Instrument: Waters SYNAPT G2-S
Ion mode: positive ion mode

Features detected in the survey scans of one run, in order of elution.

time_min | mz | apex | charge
0.12 | 167.912 | 2.6e2 | -
0.14 | 301.076 | 4.0e2 | -
0.14 | 138.959 | 2.7e2 | -
0.17 | 284.235 | 2.5e2 | -
0.19 | 229.136 | 1.5e2 | -
0.19 | 126.095 | 8.8e1 | -
0.22 | 138.984 | 3.8e2 | -
0.22 | 168.009 | 7.7e1 | -
0.26 | 222.957 | 4.1e2 | -
0.26 | 143.952 | 2.4e2 | -
0.26 | 201.861 | 1.1e2 | -
0.26 | 289.904 | 8.8e1 | -
0.29 | 204.113 | 2.2e2 | -
0.29 | 261.907 | 1.9e2 | -
0.29 | 192.934 | 1.6e2 | -
0.29 | 207.982 | 1.4e2 | -
0.31 | 213.888 | 1.5e2 | -
0.31 | 245.890 | 1.2e2 | -
0.33 | 218.864 | 2.3e2 | -
0.33 | 154.982 | 2.2e2 | -
0.33 | 195.997 | 1.6e2 | -
0.33 | 102.948 | 1.1e2 | -
0.33 | 194.000 | 1.0e2 | -
0.35 | 413.271 | 4.4e2 | -
0.35 | 407.242 | 1.4e2 | -
0.37 | 241.879 | 3.4e2 | -
0.37 | 250.954 | 1.2e2 | -
0.37 | 140.062 | 9.8e1 | -
0.39 | 173.075 | 1.9e2 | -
0.39 | 177.944 | 1.3e2 | -
0.39 | 182.982 | 9.6e1 | -
0.42 | 191.915 | 2.2e2 | -
0.42 | 219.932 | 1.4e2 | -
0.48 | 140.997 | 3.8e2 | -
0.48 | 97.953 | 3.5e2 | -
0.48 | 114.957 | 3.4e2 | -
0.48 | 317.050 | 1.7e2 | -
0.48 | 367.267 | 1.7e2 | -
0.48 | 113.934 | 1.6e2 | -
0.48 | 172.129 | 1.5e2 | -
